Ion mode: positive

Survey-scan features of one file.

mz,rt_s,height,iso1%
582.607,992,4.5e1,-
562.529,992,3.7e1,-
671.630,992,1.5e1,-
503.424,992,1.2e1,-
615.563,992,2.4e1,-
520.484,992,1.4e1,-
497.498,992,1.2e1,-
142.998,992,1.0e1,-
676.683,993,3.7e1,52
103.961,993,2.7e1,-
136.021,993,2.5e1,-
572.535,993,2.1e1,-
558.514,993,2.0e1,-
542.560,993,1.8e1,-
504.453,993,1.3e1,-
580.579,993,5.5e1,-
646.623,993,3.9e1,-
554.568,993,3.7e1,-
524.517,993,3.0e1,-
545.479,993,2.5e1,-
139.994,993,2.0e1,-
639.596,993,1.6e1,-
640.621,994,2.9e1,-
600.538,994,2.9e1,-
560.509,994,2.8e1,-
143.967,994,2.5e1,-
561.511,994,2.2e1,-
556.480,994,1.3e1,-
583.511,994,1.2e1,-
622.629,994,5.4e1,-
552.555,994,4.6e1,-
146.984,994,3.7e1,-
611.192,994,1.8e1,-
604.574,995,4.9e1,-
658.614,995,3.7e1,-
565.562,995,2.8e1,-
535.515,995,2.0e1,-
536.513,995,3.4e1,-
595.605,995,3.4e1,-
273.173,995,3.3e1,-
663.648,995,3.0e1,-
593.591,995,2.9e1,-
508.489,995,2.5e1,-
112.015,995,2.5e1,-
592.575,996,5.5e1,-
616.571,996,4.3e1,-
638.655,996,4.2e1,-
548.516,996,4.1e1,-
549.515,996,3.1e1,-
112.092,996,2.2e1,-
517.452,996,1.5e1,-
596.614,996,4.3e1,-
607.588,996,4.0e1,-
633.602,996,3.9e1,-
658.627,996,3.3e1,-
635.627,996,2.9e1,-
716.673,996,2.0e1,-
611.636,996,1.8e1,-
554.559,997,4.2e1,-
587.525,997,2.3e1,-
547.492,997,2.2e1,-
645.604,997,2.2e1,-
706.721,997,1.7e1,-
682.642,997,2.4e1,-
663.662,997,2.0e1,-
677.681,997,2.0e1,-
498.499,997,2.0e1,-
406.337,997,1.8e1,-
578.567,998,6.0e1,-
617.587,998,2.8e1,-
629.590,998,2.6e1,-
631.594,998,2.2e1,-
541.555,998,1.8e1,-
520.474,998,1.7e1,-
639.691,998,1.6e1,-
184.991,998,1.6e1,-
170.101,998,1.5e1,-
506.467,998,1.3e1,-
566.564,999,4.9e1,-
632.612,999,4.7e1,-
562.531,999,3.3e1,-
481.453,999,1.5e1,-
477.427,999,1.3e1,-
339.348,999,1.3e1,-
606.595,999,5.6e1,-
563.537,999,3.3e1,-
643.598,999,2.7e1,-
688.678,999,2.6e1,-
261.151,999,2.5e1,-
642.608,999,2.1e1,-
496.494,999,1.9e1,-
514.531,999,9.7e0,-
167.039,1000,5.1e1,-
563.524,1000,3.9e1,-
646.633,1000,3.9e1,-
674.662,1000,3.4e1,-
572.524,1000,2.4e1,-
718.721,1000,1.8e1,-
715.680,1000,1.8e1,-
602.570,1000,3.4e1,-
540.552,1000,3.3e1,-
605.577,1000,3.1e1,-
783.593,1001,3.9e1,-
721.593,1001,1.8e1,-
570.610,1001,1.7e1,-
491.441,1001,1.2e1,-
616.583,1001,3.9e1,-
593.582,1001,3.1e1,-
546.501,1001,2.5e1,-
656.616,1001,2.3e1,-
626.661,1001,1.7e1,-
590.564,1002,5.4e1,-
371.323,1002,5.1e1,-
678.676,1002,4.2e1,-
508.485,1002,2.8e1,-
560.517,1002,2.4e1,-
102.092,1002,1.5e1,-
620.614,1002,5.4e1,-
552.556,1002,5.4e1,-
594.606,1002,4.7e1,-
568.572,1002,4.2e1,-
662.669,1002,4.1e1,-
660.642,1002,3.6e1,-
522.502,1002,2.7e1,-
217.107,1002,2.6e1,-
641.581,1002,1.6e1,-
569.603,1002,1.3e1,-
513.527,1002,1.2e1,-
301.151,1002,1.1e1,-
554.577,1003,3.9e1,-
603.570,1003,2.9e1,-
645.624,1003,2.7e1,-
623.635,1003,2.4e1,-
572.507,1003,2.3e1,-
570.484,1003,2.2e1,-
112.090,1003,1.6e1,-
576.552,1003,4.6e1,-
538.538,1003,3.8e1,-
633.603,1003,2.9e1,-
605.588,1003,2.8e1,-
587.535,1003,2.0e1,-
518.471,1003,1.8e1,-
505.454,1003,1.4e1,-
564.548,1004,5.0e1,-
103.959,1004,2.9e1,-
647.627,1004,2.7e1,-
606.596,1004,5.6e1,-
621.606,1004,4.4e1,-
533.494,1004,2.2e1,-
265.965,1004,1.2e1,-
182.194,1005,3.4e1,-
217.111,1005,2.1e1,-
226.962,1005,1.9e1,-
507.458,1005,1.9e1,-
521.485,1005,1.9e1,-
506.466,1005,1.5e1,-
648.646,1005,4.6e1,-
596.607,1005,4.4e1,-
610.632,1005,3.2e1,-
560.517,1005,2.4e1,-
559.496,1005,2.4e1,-
714.685,1005,1.7e1,-
171.150,1005,1.1e1,-
273.172,1006,3.7e1,-
673.658,1006,2.1e1,-
491.439,1006,1.7e1,-
158.967,1006,1.6e1,-
622.633,1006,4.8e1,-
538.532,1006,3.8e1,-
600.538,1006,2.4e1,-
554.564,1007,3.6e1,-
581.579,1007,3.3e1,-
535.508,1007,3.0e1,-
558.495,1007,2.2e1,-
493.450,1007,1.3e1,-
606.606,1007,5.1e1,-
619.594,1007,3.6e1,-
562.531,1007,3.3e1,-
605.566,1007,3.0e1,-
560.507,1007,2.7e1,-
706.707,1007,2.3e1,-
689.661,1007,2.3e1,-
226.957,1007,1.8e1,-
636.625,1008,5.6e1,-
608.603,1008,5.4e1,-
576.548,1008,4.5e1,-
646.618,1008,4.2e1,-
603.557,1008,3.6e1,-
534.503,1008,2.8e1,-
583.606,1008,2.2e1,-
705.727,1008,1.6e1,-
511.513,1008,1.5e1,-
702.694,1008,2.3e1,-
537.515,1008,2.2e1,-
634.629,1009,5.1e1,-
588.547,1009,3.4e1,-
587.518,1009,2.3e1,-
170.097,1009,1.4e1,-
594.602,1009,5.7e1,-
630.603,1009,3.6e1,-
